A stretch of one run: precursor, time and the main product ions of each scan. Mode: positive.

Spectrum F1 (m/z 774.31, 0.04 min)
590.3339   4; 713.6444   39; 714.4545   100; 715.4846   36; 730.4128   5; 731.4041   11

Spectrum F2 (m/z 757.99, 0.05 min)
551.5985   3; 573.5616   14; 574.5299   6; 697.5159   100; 698.4742   33; 699.5410   5

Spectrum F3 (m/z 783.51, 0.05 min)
577.5747   3; 599.5015   19; 600.5244   7; 723.4659   100; 724.4587   33; 725.5752   4

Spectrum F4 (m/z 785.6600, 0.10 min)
402.2420   2; 463.3449   4; 481.3773   3; 503.3846   3; 521.2770   2; 528.4192   10; 529.3571   3; 579.5201   2; 600.6095   4; 601.5660   15; 602.5638   9; 603.4260   5; 645.6240   21; 661.5420   3; 663.4825   3; 724.6810   15; 725.5173   100; 726.4661   75; 727.4773   39; 728.5446   15; 741.4495   22; 742.7560   13; 743.4745   60

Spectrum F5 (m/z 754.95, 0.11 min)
549.6055   2; 570.6791   5; 571.5196   21; 572.5539   3; 694.4250   20; 695.4313   100; 696.5085   10

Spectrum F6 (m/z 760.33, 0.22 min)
303.1016   6; 413.4233   4; 439.2882   3; 441.2756   2; 454.2234   2; 462.2992   2; 475.1080   2; 476.1715   3; 478.3595   2; 480.3785   3; 504.2871   6; 506.3405   7; 553.7454   2; 574.5953   2; 575.6171   6; 576.6459   7; 596.2037   5; 612.0669   4; 613.1698   3; 635.5210   13; 636.4666   3; 641.7472   2; 658.2467   2; 661.5664   6; 673.4359   2; 685.8563   2; 699.6949   41; 700.4617   100; 701.2152   4; 701.9050   5; 715.6326   4; 716.6400   4; 717.6876   7; 741.5201   5

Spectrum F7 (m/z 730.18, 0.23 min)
453.5352   4; 463.3263   5; 525.5732   3; 545.5235   5; 546.5947   19; 547.4810   13; 568.0613   4; 583.8599   4; 595.4704   2; 596.8910   2; 607.6788   4; 631.5981   3; 632.4987   4; 633.5234   2; 643.3774   4; 669.4449   22; 670.3826   72; 671.3989   100; 672.4394   3; 687.1895   2; 688.0532   2; 701.2665   2

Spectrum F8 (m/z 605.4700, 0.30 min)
265.2470   8; 349.0482   6; 357.1342   5; 383.1809   8; 402.0524   6; 404.4744   7; 417.2107   8; 421.2721   11; 423.3793   7; 445.9761   6; 447.1538   11; 472.9191   30; 475.4845   8; 476.8488   19; 478.3179   20; 480.2471   10; 487.9128   11; 522.1586   6; 529.1407   8; 530.1289   6; 530.8967   8; 532.1520   5; 536.4581   9; 537.8595   6; 543.4606   5; 545.2387   27; 546.3507   17; 547.3227   36; 549.3864   5; 558.3602   12; 560.3394   100; 561.4616   13; 563.4065   15; 572.9866   7; 576.3672   6; 588.4557   6

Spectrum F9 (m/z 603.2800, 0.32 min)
195.1506   6; 352.4229   5; 358.1187   5; 417.2637   5; 430.2475   8; 437.0660   6; 438.1429   10; 439.1584   8; 455.1403   6; 478.3376   14; 479.5403   9; 484.3054   12; 490.1013   10; 491.2906   39; 491.9864   6; 498.2957   35; 512.0334   6; 516.2363   5; 528.2325   25; 529.2098   14; 530.2126   16; 534.4573   7; 541.2240   37; 542.1495   5; 543.0983   41; 544.1290   20; 545.1345   10; 546.1722   5; 556.3544   100; 557.4585   13; 559.5107   16; 561.5688   5; 574.2795   33; 583.8628   11; 584.5917   21; 585.4377   9

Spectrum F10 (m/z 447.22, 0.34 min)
196.8840   60; 270.9181   36; 272.0450   10; 293.1702   9; 299.1193   14; 302.7552   10; 319.0465   10; 327.7861   10; 333.3443   21; 333.9829   60; 335.0378   48; 347.9783   15; 349.1089   10; 351.9022   9; 370.1136   11; 372.2215   32; 372.9808   10; 378.2474   13; 386.1266   28; 387.2658   98; 388.1107   100; 389.0272   34; 390.0699   13; 400.1296   16; 402.2248   18; 403.2572   22; 404.0311   13; 409.9753   11; 412.0241   12; 414.2234   25; 415.1678   10; 416.2589   10; 417.2232   9; 428.0175   81; 429.0450   56; 430.0415   19

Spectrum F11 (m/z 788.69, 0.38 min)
441.3045   6; 463.3548   2; 504.3285   4; 506.4096   13; 603.3186   2; 604.4713   14; 643.5376   2; 646.7087   2; 660.9814   2; 663.5248   10; 664.5645   3; 665.5464   3; 689.5688   3; 727.7379   20; 728.4409   100; 729.5261   13; 744.4191   10; 745.6661   10

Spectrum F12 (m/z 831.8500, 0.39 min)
546.3934   4; 647.5283   21; 648.5822   5; 743.6072   3; 754.4689   6; 756.4438   26; 757.6483   4; 762.7501   3; 770.7382   16; 771.5144   100; 772.4698   54; 773.4827   5; 787.4371   6; 788.3928   2

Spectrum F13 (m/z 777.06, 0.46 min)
343.2622   5; 465.5705   7; 469.4650   4; 480.4262   6; 481.3999   12; 482.2653   6; 494.3933   25; 495.7606   11; 496.4010   29; 506.5213   5; 509.2769   6; 520.1285   13; 522.3339   100; 523.3401   8; 524.5057   4; 556.5474   8; 592.4980   6; 593.5328   13; 614.2356   4; 615.1257   7; 619.3608   6; 627.0233   7; 630.5325   4; 651.2217   11; 652.7632   17; 715.7574   20; 716.4471   53; 717.4718   72; 718.5605   34; 732.5598   59; 733.5751   77; 734.7084   18; 735.5583   43; 738.3939   5; 745.2457   9; 759.6691   6

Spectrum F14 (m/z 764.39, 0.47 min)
402.3150   3; 415.1267   11; 416.3559   10; 441.2736   16; 442.3537   18; 443.4641   6; 463.3577   4; 464.2873   5; 478.4943   3; 479.4939   10; 480.3893   17; 481.3860   14; 498.3145   3; 506.3391   18; 507.3785   29; 508.4484   9; 510.2964   3; 600.0432   6; 601.0491   4; 616.1331   5; 617.0411   4; 622.5504   26; 623.6060   7; 635.0627   3; 639.4678   6; 640.5049   2; 665.3424   4; 677.4895   4; 695.8160   3; 703.8413   6; 704.6840   10; 705.4781   8; 719.5045   14; 720.4210   100; 721.5199   51; 745.5538   3

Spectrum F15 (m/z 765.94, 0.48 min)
404.3409   5; 437.4601   7; 443.3034   7; 463.8481   8; 465.0907   8; 479.3232   5; 480.3189   11; 481.5167   9; 482.5840   5; 507.2995   11; 508.3671   17; 509.2572   12; 510.3438   21; 512.3855   5; 603.0409   9; 617.2919   5; 618.1395   5; 619.9088   5; 623.5585   23; 624.4846   7; 639.9220   6; 640.5934   5; 641.5190   19; 642.6119   7; 667.8939   5; 678.3004   5; 681.0454   8; 688.9756   5; 704.7711   5; 705.4689   56; 706.5684   20; 720.2942   7; 721.4070   100; 722.4099   52; 723.5673   16; 746.7448   9

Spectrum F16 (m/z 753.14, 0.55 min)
495.3548   2; 496.3784   3; 497.3938   5; 524.1049   3; 548.4927   2; 569.4476   6; 570.5575   39; 590.9017   4; 605.8567   4; 628.1249   3; 629.0318   4; 629.6505   12; 642.4005   2; 648.6622   2; 662.4526   2; 693.7130   42; 694.5683   100; 709.4191   3; 710.5416   4

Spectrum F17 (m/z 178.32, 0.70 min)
81.0533   11; 88.9664   4; 89.9690   6; 94.9613   28; 95.9615   4; 104.9914   3; 106.9595   31; 107.9448   5; 121.0596   100; 122.0506   13; 135.1468   30; 135.9689   4; 148.9957   27; 150.0476   15; 159.1505   32; 160.0321   7; 161.1743   6

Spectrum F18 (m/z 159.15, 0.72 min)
53.9232   9; 81.9802   21; 82.8977   3; 100.9639   32; 101.9716   10; 102.9917   6; 114.0805   15; 116.1086   3; 129.9983   100; 131.0781   4; 139.9899   2

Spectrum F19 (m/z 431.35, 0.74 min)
164.9335   3; 177.0104   3; 181.0747   15; 215.2587   3; 239.9858   3; 255.0369   8; 272.8786   6; 294.3308   2; 295.1157   2; 297.9590   4; 305.1171   3; 311.3393   8; 318.1785   4; 318.9435   3; 326.1476   16; 327.3275   2; 340.2712   7; 356.1180   4; 358.1967   5; 371.1423   6; 372.0893   13; 373.0033   3; 373.9899   2; 384.1808   3; 387.1033   7; 402.1245   100; 403.2380   18; 412.1701   15; 413.3352   12

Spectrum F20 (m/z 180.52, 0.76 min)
71.0473   9; 79.0440   6; 80.8843   16; 98.1076   8; 101.0334   13; 118.1547   5; 119.0848   8; 120.1550   11; 121.0918   11; 123.0383   8; 124.9928   18; 135.0981   36; 163.1461   100; 165.1752   3; 165.9221   4

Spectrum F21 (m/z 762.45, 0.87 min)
327.0423   9; 415.3689   22; 441.3821   55; 463.3007   20; 478.3764   21; 479.3383   22; 480.3679   49; 481.3644   12; 484.3647   15; 506.2662   81; 507.4384   13; 540.0831   10; 599.1545   13; 614.0710   12; 621.5416   9; 637.4171   33; 638.5356   17; 639.4410   14; 650.2935   10; 675.4364   12; 678.1561   12; 679.2717   11; 687.0665   14; 688.2328   11; 693.9086   9; 701.3754   12; 702.4320   78; 703.4291   71; 704.2403   17; 716.2460   9; 717.3429   10; 718.6351   24; 719.5076   100; 720.5111   35; 743.3025   15; 744.4114   28

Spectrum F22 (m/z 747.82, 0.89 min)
301.3022   2; 386.3927   4; 425.4313   3; 427.4042   2; 462.2570   6; 463.3600   17; 464.3313   5; 465.2919   11; 467.8279   2; 481.2801   4; 490.3071   7; 492.3279   3; 563.5526   8; 584.0137   8; 600.0507   4; 601.1294   7; 605.5597   6; 621.6506   5; 622.5743   60; 623.6469   10; 648.4867   5; 649.4817   2; 659.4523   8; 660.5969   2; 672.6488   3; 673.7789   2; 686.8068   25; 687.4475   100; 688.4814   9; 703.4140   86; 704.4702   23; 705.3452   4; 728.3475   9; 729.2257   3

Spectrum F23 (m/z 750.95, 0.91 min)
421.3103   3; 429.1486   4; 441.2555   4; 451.2870   4; 464.3540   5; 465.3787   7; 467.5556   7; 479.4082   4; 480.3468   7; 493.5391   7; 494.3073   22; 496.3987   7; 501.1884   4; 522.2203   6; 570.6582   10; 588.6713   16; 603.4641   16; 604.1759   3; 605.7155   4; 625.4692   100; 626.6708   9; 627.4823   4; 647.7875   3; 651.6032   3; 663.4102   5; 689.6647   10; 690.6182   12; 691.4413   8; 692.1444   6; 693.1405   5; 705.3093   4; 706.4554   24; 707.4742   22; 731.5378   4; 732.5693   14; 733.5906   4

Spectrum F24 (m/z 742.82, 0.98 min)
437.2330   23; 438.2942   6; 459.4144   4; 463.3155   8; 464.2709   3; 465.2724   7; 485.3325   19; 486.2129   4; 487.3741   3; 536.4857   2; 537.5803   2; 558.4891   5; 559.4828   7; 578.4008   2; 579.1411   2; 596.1119   5; 600.7568   3; 617.4772   25; 618.5721   8; 643.6045   3; 681.3212   7; 682.4601   100; 683.4260   96; 697.4128   2; 698.4056   10; 699.4774   6; 723.2758   3; 724.1805   3

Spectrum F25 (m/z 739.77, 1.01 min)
415.3436   3; 556.4994   2; 614.7291   14; 615.5361   100; 616.6330   11; 679.3958   23; 680.4160   9; 681.5053   11; 695.4691   7; 696.5090   4; 697.4200   3

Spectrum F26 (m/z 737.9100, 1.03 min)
356.1429   14; 415.0483   12; 453.2466   9; 480.4338   12; 493.9396   8; 508.3252   15; 509.4776   6; 512.0300   6; 547.2023   5; 548.0664   8; 569.0109   10; 574.8258   20; 575.5331   5; 590.0800   43; 590.7419   10; 591.4827   8; 592.4489   12; 605.2239   6; 606.1904   6; 610.6930   6; 612.8605   20; 613.5400   100; 614.6104   27; 621.6740   6; 661.1150   18; 663.5768   11; 664.2051   9; 668.7367   24; 677.6246   6; 678.3178   6; 679.4709   8; 692.7292   6; 693.5424   6; 694.5508   6; 695.5323   13; 720.7502   7

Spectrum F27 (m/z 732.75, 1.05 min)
447.4855   23; 451.3939   14; 464.5679   17; 478.4278   23; 492.1856   13; 494.3888   13; 499.3225   17; 540.3346   19; 549.5268   27; 560.9857   18; 568.5310   28; 570.3605   70; 571.1918   16; 585.0084   65; 586.0376   26; 586.9218   26; 590.2118   35; 602.2726   15; 607.3910   100; 608.5402   16; 611.6672   13; 613.4435   24; 633.6072   21; 654.3691   17; 658.0295   17; 658.9628   22; 661.1306   13; 671.3527   13; 672.6404   62; 673.3265   58; 674.8981   14; 676.1331   18; 687.9988   43; 689.3259   57; 705.3907   17; 715.6370   16

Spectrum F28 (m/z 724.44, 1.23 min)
542.6573   3; 577.6125   12; 578.6594   5; 599.4901   100; 600.5912   25; 601.6327   9; 665.9097   3; 666.6078   28; 681.4045   4

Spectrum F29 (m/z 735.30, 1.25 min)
384.8608   19; 397.1603   24; 409.2184   19; 413.2388   87; 414.3175   38; 435.4956   33; 437.2878   83; 441.4493   28; 451.1958   23; 468.2328   46; 478.3829   61; 479.3764   62; 480.4335   72; 481.2972   16; 508.3907   15; 510.4509   46; 573.2438   29; 586.1670   18; 587.2143   36; 593.0588   14; 603.7449   36; 607.2122   13; 610.3625   35; 611.0105   18; 611.6496   53; 649.0839   24; 651.8807   43; 660.2465   19; 661.2546   27; 662.7977   18; 665.8252   16; 677.4107   40; 689.8401   16; 691.3760   31; 692.6533   35; 693.5570   100

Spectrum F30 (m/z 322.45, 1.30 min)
112.9071   3; 114.9179   15; 123.0035   31; 152.0753   9; 165.9705   7; 175.9458   43; 187.9643   5; 190.1658   13; 191.1990   36; 204.1625   12; 207.1799   28; 210.2519   17; 219.1599   6; 221.1255   30; 230.9168   71; 234.9393   18; 246.0640   100; 246.9960   6; 248.0499   27; 252.0552   9; 261.9963   11; 265.1901   51; 276.0309   52; 290.0363   6; 303.3508   30; 304.2093   13; 305.2095   22

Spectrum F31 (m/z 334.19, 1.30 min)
111.0801   6; 165.1454   5; 170.8840   9; 180.0412   10; 185.9801   100; 192.1018   7; 192.9456   6; 194.1391   3; 200.8113   15; 202.0893   35; 203.9669   6; 206.9592   5; 208.2166   9; 214.8191   6; 232.0821   11; 239.1828   5; 240.7872   24; 246.0347   3; 260.0392   8; 261.0984   31; 287.2228   5; 290.2733   10; 315.2606   6

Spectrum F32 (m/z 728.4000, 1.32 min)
523.5995   5; 545.5070   19; 546.4540   6; 603.3702   5; 605.5426   2; 669.4179   100; 670.3892   24

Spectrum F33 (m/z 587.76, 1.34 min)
305.2028   100; 462.3637   4; 463.3887   6; 473.5644   2; 513.9492   2; 518.5925   2; 525.1908   5; 526.3966   5; 527.2866   16; 528.3014   9; 529.2338   31; 530.1619   2; 541.3658   5; 543.2095   4; 545.0946   3; 569.2514   6; 570.2538   5

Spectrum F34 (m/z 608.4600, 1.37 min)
237.9996   100; 265.7770   13; 293.0905   25; 310.1478   93; 334.3869   9; 335.1359   30; 337.0931   32; 353.1289   12; 381.1863   17; 384.2188   10; 425.0765   13; 438.3049   12; 460.0164   10; 465.3631   12; 468.1164   10; 479.0050   12; 480.1053   12; 482.9559   11; 485.3432   9; 493.9724   24; 533.9258   12; 534.9807   13; 547.1360   20; 548.2064   53; 549.2022   43; 550.2564   31; 561.3010   34; 562.2395   26; 563.3066   12; 564.6202   10; 565.4520   18; 566.2323   11; 575.4668   12; 577.5245   10; 589.2618   19; 590.2122   55

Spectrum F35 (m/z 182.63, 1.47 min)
95.0818   3; 98.9676   3; 99.9846   4; 104.9357   27; 123.1377   6; 126.9466   17; 136.9746   7; 155.0770   100; 165.1274   32

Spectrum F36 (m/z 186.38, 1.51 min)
117.1228   6; 118.0010   4; 125.0208   18; 149.1506   5; 152.0325   6; 167.9934   100; 169.2145   21

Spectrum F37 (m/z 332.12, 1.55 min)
160.1534   9; 170.1269   4; 176.1231   10; 178.1123   3; 181.1251   15; 185.8979   100; 186.9051   3; 195.9635   13; 197.0540   3; 199.1749   2; 203.0759   2; 206.1241   5; 225.0573   3; 235.0954   5; 245.2274   6; 247.1929   3; 263.2494   3; 264.0307   6; 265.1673   4; 271.8944   3; 273.1422   9; 284.2144   3; 285.3243   7; 287.0999   5; 288.0130   5; 289.1942   8; 292.0646   2; 313.2104   7; 314.1176   8; 315.1836   9

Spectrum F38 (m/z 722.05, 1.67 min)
437.3250   5; 438.1643   3; 463.3801   4; 464.3745   5; 575.5887   10; 576.6713   4; 577.7343   3; 597.4631   100; 598.5014   39; 599.5078   22; 661.2651   6; 679.5014   2; 704.6115   3

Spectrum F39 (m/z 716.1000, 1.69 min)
335.2890   5; 432.2413   4; 434.3486   5; 435.4666   6; 438.3909   4; 446.4057   3; 461.3948   13; 463.3956   11; 464.3361   4; 486.4466   4; 489.1285   4; 495.6870   3; 504.0596   3; 533.4810   15; 552.2150   5; 554.2432   8; 571.7574   3; 588.2502   3; 589.1935   3; 590.3445   32; 591.4743   17; 592.4167   14; 593.5281   16; 630.2070   3; 642.3354   5; 655.3974   100; 656.3992   33; 657.3243   70; 658.3525   10; 669.2661   4; 670.4210   9; 672.5262   9; 685.1479   7; 688.3594   4; 697.4597   7; 698.5463   9

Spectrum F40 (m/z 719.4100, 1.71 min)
435.1949   29; 436.3441   8; 437.2657   49; 438.2529   7; 463.3180   100; 464.4408   13; 465.4547   12; 535.5608   4; 536.3032   6; 537.5619   7; 573.2819   6; 574.3371   6; 593.6921   6; 594.4553   15; 595.5184   52; 596.6273   17; 603.8409   3; 617.5314   4; 618.5609   4; 620.6697   4; 621.5221   23; 622.6858   12; 631.5157   4; 652.3932   3; 659.2822   53; 660.4581   11; 661.3693   21; 673.7094   4; 674.4227   4; 675.4855   4; 676.8055   7; 677.7194   6; 690.4895   6; 700.6696   4; 701.6650   8; 702.5328   4

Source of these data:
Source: Mus musculus
Instrument: LTQ FT
Preparation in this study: Tissue sections analysed by nanospray desorption electrospray ionization (nanoDESI) on LTQ FT with data-dependent acquisition; various spray solvents (methanol, acetonitrile, acetone, ethyl acetate) and m/z ranges.
Run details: material: spinal cord tissue section
Project: mouse embryo tissue section nanoDESI data dependent collection
